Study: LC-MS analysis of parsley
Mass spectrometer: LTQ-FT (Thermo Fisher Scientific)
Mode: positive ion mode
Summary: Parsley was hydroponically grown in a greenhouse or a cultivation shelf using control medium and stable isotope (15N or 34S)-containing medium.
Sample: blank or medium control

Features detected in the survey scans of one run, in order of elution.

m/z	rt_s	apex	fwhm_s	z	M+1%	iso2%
343.266	5429	7.4e3	27	-	-	-
1122.061	5429	4.3e3	19	-	-	-
516.727	5429	4.0e3	21	-	-	-
502.630	5433	1.3e4	17	-	-	-
1105.748	5433	9.2e3	25	-	-	-
1382.160	5433	8.6e3	25	-	-	-
921.465	5433	7.1e3	8	-	-	-
394.925	5433	7.1e3	38	-	-	-
460.745	5433	6.7e3	10	-	-	-
425.304	5433	6.2e3	12	-	-	-
368.596	5433	5.4e3	17	-	-	-
878.277	5433	5.1e3	15	-	-	-
368.599	5433	5.0e3	25	-	-	-
517.594	5433	4.1e3	36	-	-	-
502.637	5437	1.4e4	25	-	-	-
460.752	5437	7.9e3	21	-	-	-
471.246	5437	7.5e3	13	-	-	-
368.604	5437	6.4e3	11	-	-	-
614.307	5439	1.1e4	21	-	-	-
552.879	5439	1.0e4	11	-	-	-
502.619	5439	7.1e3	13	-	-	-
520.339	5441	6.0e3	214	-	-	-
654.538	5444	5.9e3	82	-	-	-
522.248	5444	5.0e3	23	-	-	-
1122.075	5444	4.6e3	15	-	-	-
385.164	5446	4.7e3	11	-	-	-
368.603	5448	5.8e3	33	-	-	-
329.287	5448	4.0e3	76	-	-	-
394.930	5450	8.5e3	42	-	-	-
345.282	5450	5.6e3	61	-	-	-
440.267	5450	4.0e3	25	-	-	-
502.643	5452	1.2e4	19	-	-	-
789.854	5452	1.1e4	46	-	-	-
324.207	5452	8.0e3	38	-	-	-
394.936	5452	8.0e3	17	-	-	-
921.491	5452	7.7e3	27	-	-	-
425.313	5452	7.1e3	31	-	-	-
460.756	5452	6.3e3	25	-	-	-
343.266	5454	8.2e3	19	-	-	-
300.289	5454	7.6e3	15	-	-	-
368.608	5454	6.6e3	15	-	-	-
425.319	5454	4.1e3	15	-	-	-
644.589	5454	4.1e3	19	-	-	-
502.657	5454	4.0e3	15	-	-	-
552.912	5456	1.4e4	10	-	-	-
1382.203	5456	8.8e3	17	-	-	-
345.282	5456	6.8e3	8	-	-	-
322.271	5458	8.9e3	10	-	-	-
198.185	5460	6.7e3	15	-	-	-
612.574	5460	4.0e3	29	-	-	-
253.086	5462	1.0e4	25	-	-	-
921.463	5462	6.3e3	17	-	-	-
450.224	5462	3.9e3	25	-	-	-
322.271	5465	8.8e3	15	-	-	-
425.294	5465	6.7e3	21	-	-	-
345.282	5465	5.3e3	30	-	-	-
325.256	5465	5.1e3	27	-	-	-
670.709	5465	3.9e3	19	-	-	-
502.615	5467	1.3e4	19	-	-	-
789.812	5467	1.1e4	17	-	-	-
300.290	5467	9.8e3	15	-	-	-
691.074	5467	8.7e3	17	-	-	-
283.282	5467	8.3e3	13	-	-	-
368.587	5467	6.0e3	19	-	-	-
559.887	5467	4.3e3	150	-	-	-
394.910	5469	7.0e3	17	-	-	-
343.266	5469	6.7e3	25	-	-	-
921.431	5469	5.8e3	13	-	-	-
552.854	5469	4.7e3	15	-	-	-
614.277	5469	4.4e3	34	-	-	-
522.488	5469	4.3e3	21	-	-	-
789.831	5471	8.6e3	15	-	-	-
640.559	5471	6.1e3	42	-	-	-
451.071	5471	4.2e3	513	-	-	-
512.273	5471	4.2e3	30	-	-	-
328.275	5473	1.0e4	42	-	-	-
789.820	5475	8.4e3	17	-	-	-
341.251	5479	1.2e4	28	-	-	-
394.919	5479	7.2e3	13	-	-	-
425.299	5479	5.6e3	48	-	-	-
368.591	5479	5.4e3	17	-	-	-
253.086	5482	1.0e4	13	-	-	-
198.185	5482	4.9e3	48	-	-	-
358.368	5482	4.0e3	76	-	-	-
654.538	5484	5.7e3	40	-	-	-
502.630	5486	1.4e4	27	-	-	-
789.835	5486	1.2e4	15	-	-	-
425.304	5486	7.1e3	6	-	-	-
368.599	5486	5.7e3	25	-	-	-
359.261	5486	4.5e3	40	-	-	-
394.329	5486	4.4e3	17	-	-	-
325.255	5486	4.1e3	15	-	-	-
552.868	5488	1.5e4	15	-	-	-
1348.919	5488	7.5e3	53	-	-	-
324.207	5492	7.8e3	34	1	27	-
789.846	5494	1.0e4	55	-	-	-
1382.187	5494	8.7e3	13	-	-	-
394.931	5494	6.4e3	27	-	-	-
641.572	5494	4.5e3	40	-	-	-
670.711	5494	3.9e3	124	-	-	-
328.275	5496	1.1e4	36	-	-	-
345.282	5496	6.6e3	29	-	-	-
425.303	5496	5.5e3	32	-	-	-
520.968	5496	4.2e3	69	-	-	-
614.338	5499	1.4e4	27	-	-	-
460.756	5499	5.8e3	30	-	-	-
552.907	5501	1.5e4	30	-	-	-
341.250	5501	1.3e4	12	-	-	-
552.879	5507	1.5e4	12	-	-	-
399.254	5507	4.0e3	36	-	-	-
749.424	5509	3.9e3	12	-	-	-
552.916	5511	1.5e4	15	-	-	-
503.355	5511	1.4e4	42	-	-	-
324.207	5511	8.4e3	10	-	-	-
520.088	5511	4.5e3	393	-	-	-
329.287	5511	4.3e3	38	-	-	-
322.272	5513	1.1e4	21	-	-	-
381.243	5513	8.5e3	36	-	-	-
838.640	5513	4.4e3	21	-	-	-
413.233	5513	4.0e3	61	-	-	-
300.290	5515	1.1e4	23	-	-	-
921.479	5517	7.5e3	40	-	-	-
460.749	5517	7.3e3	48	-	-	-
253.086	5519	1.0e4	40	-	-	-
343.266	5519	9.8e3	44	-	-	-
1122.005	5519	5.3e3	11	-	-	-
612.574	5519	5.0e3	27	-	-	-
358.368	5519	4.7e3	17	-	-	-
359.261	5522	4.7e3	46	-	-	-
1105.759	5524	8.7e3	15	-	-	-
502.652	5526	1.2e4	13	-	-	-
328.274	5526	1.1e4	15	-	-	-
654.539	5526	5.8e3	36	-	-	-
564.276	5528	4.5e3	124	-	-	-
325.255	5528	4.4e3	23	-	-	-
564.881	5528	4.4e3	21	-	-	-
368.606	5528	4.3e3	17	-	-	-
253.086	5530	1.1e4	13	-	-	-
368.601	5530	6.4e3	53	-	-	-
517.593	5530	4.3e3	89	-	-	-
559.886	5530	4.2e3	155	-	-	-
329.287	5530	4.1e3	23	-	-	-
552.879	5532	1.5e4	15	-	-	-
341.251	5532	1.1e4	66	-	-	-
502.622	5534	1.5e4	13	-	-	-
394.926	5534	9.2e3	57	-	-	-
460.739	5534	8.6e3	31	-	-	-
368.594	5534	8.1e3	42	-	-	-
425.297	5534	7.2e3	21	-	-	-
655.551	5536	8.2e3	98	1	54	-
394.935	5538	5.1e3	15	-	-	-
448.540	5538	4.2e3	202	-	-	-
520.966	5538	4.1e3	73	-	-	-
426.288	5541	3.9e3	34	-	-	-
385.164	5543	6.6e3	11	-	-	-
371.101	5543	4.6e3	67	-	-	-
502.624	5545	1.3e4	28	-	-	-
550.280	5545	1.0e4	19	1	42	-
394.922	5545	9.0e3	38	-	-	-
527.204	5545	7.7e3	23	-	-	-
921.454	5545	7.4e3	27	-	-	-
552.864	5545	4.5e3	11	-	-	-
253.086	5547	9.5e3	17	-	-	-
654.539	5547	5.7e3	32	-	-	-
882.667	5547	5.2e3	23	1	59	-
527.848	5547	3.9e3	21	-	-	-
536.264	5549	1.4e4	23	1	49	-
358.368	5549	4.4e3	54	-	-	-
1105.743	5551	9.5e3	23	-	-	-
1121.999	5551	4.2e3	19	-	-	-
614.300	5555	1.3e4	17	-	-	-
502.615	5555	8.8e3	6	-	-	-
394.916	5555	7.1e3	44	-	-	-
368.588	5555	7.1e3	19	-	-	-
460.731	5555	5.3e3	15	-	-	-
637.540	5555	5.0e3	72	-	-	-
425.291	5555	4.7e3	19	-	-	-
394.926	5557	8.7e3	48	-	-	-
460.744	5557	8.2e3	32	-	-	-
425.305	5557	7.9e3	15	-	-	-
345.282	5557	6.8e3	17	-	-	-
198.185	5557	6.7e3	21	-	-	-
282.279	5559	1.1e4	15	-	-	-
614.292	5559	1.1e4	8	-	-	-
552.864	5559	1.0e4	13	-	-	-
749.423	5559	4.0e3	90	-	-	-
394.907	5559	3.9e3	21	-	-	-
1105.759	5562	9.0e3	31	-	-	-
425.310	5562	5.6e3	43	-	-	-
898.610	5562	5.3e3	26	-	-	-
1382.172	5564	9.7e3	21	-	-	-
425.300	5564	7.8e3	23	-	-	-
921.469	5564	7.8e3	21	-	-	-
1348.918	5566	8.1e3	32	-	-	-
951.842	5566	7.1e3	102	1	61	-
345.282	5566	5.7e3	11	-	-	-
789.842	5570	1.1e4	50	-	-	-
324.207	5570	8.3e3	15	-	-	-
282.279	5572	1.3e4	28	1	24	-
394.941	5572	6.5e3	26	-	-	-
502.640	5575	1.2e4	20	-	-	-
253.086	5575	9.4e3	35	-	-	-
921.476	5575	6.7e3	37	-	-	-
381.243	5575	5.4e3	33	-	-	-
328.275	5577	1.2e4	67	-	-	-
789.855	5577	1.2e4	39	-	-	-
1105.779	5577	9.4e3	17	-	-	-
425.314	5577	6.2e3	18	-	-	-
671.546	5577	4.9e3	108	-	-	-
637.540	5579	4.3e3	67	-	-	-
450.788	5579	4.1e3	96	-	-	-
328.271	5579	4.1e3	24	-	-	-
341.250	5581	9.6e3	28	-	-	-
654.539	5581	5.2e3	16	-	-	-
324.207	5584	8.2e3	13	-	-	-
460.746	5584	7.1e3	41	-	-	-
399.253	5584	4.3e3	69	-	-	-
691.101	5586	1.6e4	13	-	-	-
502.622	5586	1.1e4	9	-	-	-
789.829	5586	1.1e4	13	-	-	-
614.297	5586	4.8e3	20	-	-	-
552.870	5586	4.2e3	28	-	-	-
527.074	5590	4.2e3	171	-	-	-
253.086	5594	1.0e4	11	-	-	-
1382.204	5594	9.6e3	11	-	-	-
460.761	5594	7.6e3	30	-	-	-
854.584	5594	5.7e3	41	-	-	-
198.185	5594	5.4e3	41	-	-	-
368.604	5597	7.1e3	36	-	-	-
655.551	5597	6.8e3	19	-	-	-
517.346	5597	5.8e3	404	-	-	-
426.288	5597	4.4e3	101	-	-	-
512.273	5599	6.6e3	22	-	-	-
502.616	5603	1.4e4	13	-	-	-
789.815	5603	9.8e3	15	-	-	-
552.919	5605	7.8e3	31	-	-	-
345.282	5605	5.2e3	41	-	-	-
810.557	5607	6.1e3	43	1	52	-
325.255	5607	4.5e3	49	-	-	-
644.591	5609	6.0e3	71	-	-	-
619.403	5609	5.7e3	11	-	-	-
614.448	5609	4.0e3	17	-	-	-
1122.001	5611	5.1e3	30	-	-	-
448.260	5611	4.8e3	336	-	-	-
343.266	5614	6.3e3	64	-	-	-
552.927	5614	6.1e3	13	-	-	-
413.233	5614	4.1e3	17	-	-	-
502.623	5616	9.3e3	11	-	-	-
614.294	5616	8.5e3	13	-	-	-
552.868	5616	7.6e3	17	-	-	-
691.073	5616	6.7e3	17	-	-	-
368.592	5616	5.6e3	19	-	-	-
371.101	5618	5.7e3	75	-	-	-
372.347	5618	5.1e3	17	-	-	-
520.965	5618	4.0e3	21	-	-	-
415.209	5620	4.6e3	13	-	-	-
502.643	5622	1.2e4	23	-	-	-
253.086	5622	1.1e4	30	-	-	-
394.934	5622	9.2e3	23	-	-	-
460.755	5622	7.5e3	75	-	-	-
282.279	5622	6.2e3	32	-	-	-
381.243	5622	6.1e3	42	-	-	-
572.379	5622	4.9e3	28	-	-	-
368.608	5624	7.2e3	57	-	-	-
425.315	5624	6.7e3	19	-	-	-
279.232	5624	4.2e3	32	-	-	-
502.631	5626	1.5e4	6	-	-	-
341.251	5628	9.3e3	42	-	-	-
394.329	5628	8.7e3	25	1	35	-
951.842	5628	7.6e3	60	-	-	-
512.273	5628	5.6e3	23	-	-	-
460.763	5631	6.4e3	10	-	-	-
368.613	5631	6.3e3	42	-	-	-
425.321	5631	6.2e3	13	-	-	-
575.376	5631	5.9e3	21	-	-	-
921.510	5631	5.7e3	6	-	-	-
354.337	5631	4.6e3	19	-	-	-
522.225	5631	4.0e3	17	-	-	-
394.945	5633	5.8e3	30	-	-	-
372.347	5633	5.6e3	17	-	-	-
425.325	5633	5.1e3	32	-	-	-
279.232	5633	4.5e3	23	-	-	-
614.357	5635	1.6e4	19	-	-	-
345.282	5635	6.0e3	17	-	-	-
565.371	5637	5.9e3	40	-	-	-
324.207	5639	6.4e3	25	-	-	-
552.879	5639	4.8e3	9	-	-	-
691.093	5639	3.9e3	9	-	-	-
282.279	5641	6.9e3	13	-	-	-
766.531	5641	6.2e3	47	1	56	-
271.188	5641	4.5e3	28	-	-	-
614.328	5643	1.5e4	15	-	-	-
552.897	5643	1.3e4	21	-	-	-
691.114	5643	1.3e4	13	-	-	-
502.624	5643	4.5e3	13	-	-	-
614.314	5643	4.2e3	40	-	-	-
324.207	5645	7.4e3	38	-	-	-
368.425	5645	5.9e3	28	-	-	-
722.505	5645	5.7e3	45	1	59	-
198.185	5645	4.9e3	64	-	-	-
564.882	5645	4.6e3	17	-	-	-
502.667	5648	8.8e3	13	-	-	-
381.243	5648	6.0e3	92	-	-	-
1351.451	5648	4.0e3	30	-	-	-
253.086	5650	1.1e4	26	-	-	-
1382.213	5650	9.8e3	26	-	-	-
667.607	5650	9.5e3	150	-	-	-
921.495	5650	8.1e3	55	-	-	-
552.928	5650	6.1e3	15	-	-	-
325.256	5650	4.9e3	36	-	-	-
644.591	5652	8.2e3	15	-	-	-
282.279	5652	7.8e3	13	-	-	-
531.350	5654	4.3e3	13	-	-	-
502.662	5658	1.3e4	28	-	-	-
1105.812	5658	9.0e3	30	-	-	-
460.768	5658	5.8e3	38	-	-	-
394.944	5660	8.1e3	38	-	-	-
921.522	5660	7.5e3	13	-	-	-
425.328	5660	7.3e3	15	-	-	-
1348.919	5662	8.1e3	41	-	-	-
359.261	5662	5.8e3	55	-	-	-
343.266	5662	5.2e3	26	-	-	-
789.872	5665	1.1e4	19	-	-	-
394.940	5669	7.3e3	17	-	-	-
460.762	5669	6.3e3	28	-	-	-
425.320	5669	6.1e3	21	-	-	-
198.185	5669	5.5e3	47	-	-	-
190.050	5669	4.0e3	24	-	-	-
282.279	5671	6.0e3	26	-	-	-
640.560	5673	1.1e4	70	-	-	-
614.381	5673	7.6e3	11	-	-	-
691.178	5673	6.5e3	15	-	-	-
425.334	5673	6.4e3	13	-	-	-
678.479	5673	5.7e3	43	1	44	-
451.070	5673	4.5e3	154	-	-	-
747.866	5673	4.2e3	124	-	-	-
341.251	5675	9.7e3	36	-	-	-
450.506	5675	6.5e3	705	-	-	-
614.315	5675	5.2e3	17	-	-	-
253.086	5678	1.1e4	13	-	-	-
683.434	5678	5.2e3	30	-	-	-
324.207	5680	6.0e3	15	-	-	-
1122.083	5680	5.6e3	28	-	-	-
345.282	5682	6.8e3	56	-	-	-
425.320	5682	4.4e3	11	-	-	-
343.266	5684	5.8e3	28	-	-	-
359.261	5684	4.7e3	28	-	-	-
520.966	5684	4.3e3	73	-	-	-
789.848	5686	1.2e4	24	-	-	-
1105.771	5686	9.6e3	15	-	-	-
921.484	5686	7.3e3	19	-	-	-
323.240	5686	4.0e3	36	-	-	-
460.755	5688	7.9e3	15	-	-	-
654.539	5688	6.7e3	79	-	-	-
671.545	5688	5.8e3	26	-	-	-
642.575	5688	4.3e3	60	-	-	-
512.273	5688	4.2e3	26	-	-	-
341.251	5690	1.1e4	15	-	-	-
253.086	5690	9.8e3	13	-	-	-
644.591	5690	5.5e3	45	-	-	-
750.988	5690	5.1e3	207	-	-	-
965.822	5690	5.1e3	41	-	-	-
502.630	5692	1.5e4	15	-	-	-
394.925	5692	8.9e3	15	-	-	-
460.747	5692	8.7e3	23	-	-	-
366.300	5692	4.1e3	11	-	-	-
789.837	5694	1.3e4	15	-	-	-
368.598	5694	7.1e3	15	-	-	-
282.279	5694	6.8e3	17	-	-	-
639.408	5694	5.3e3	23	-	-	-
368.593	5694	4.9e3	17	-	-	-
352.303	5694	4.1e3	11	-	-	-
460.736	5694	3.9e3	13	-	-	-
552.881	5697	1.2e4	15	-	-	-
502.621	5697	8.8e3	13	-	-	-
341.250	5697	8.6e3	24	-	-	-
674.593	5697	3.9e3	15	-	-	-
634.452	5699	7.2e3	32	-	-	-
450.788	5699	4.0e3	39	-	-	-
399.254	5701	4.8e3	13	-	-	-
426.288	5703	3.9e3	36	-	-	-
1105.786	5705	9.4e3	17	-	-	-
1348.918	5705	7.9e3	32	-	-	-
359.261	5705	5.9e3	51	-	-	-
611.606	5705	5.1e3	167	-	-	-
450.224	5705	4.6e3	113	-	-	-
327.652	5705	4.1e3	17	-	-	-
749.424	5705	4.0e3	30	-	-	-
502.641	5707	1.6e4	30	-	-	-
328.275	5709	1.4e4	123	-	-	-
253.086	5712	1.2e4	26	-	-	-
394.934	5712	9.9e3	17	-	-	-
368.607	5712	8.6e3	32	-	-	-
425.313	5712	7.9e3	30	-	-	-
343.266	5712	5.8e3	70	-	-	-
654.539	5712	4.9e3	13	-	-	-
394.943	5714	8.9e3	34	-	-	-
368.616	5714	8.0e3	13	-	-	-
1122.142	5714	4.4e3	21	-	-	-
283.263	5716	3.9e3	49	-	-	-
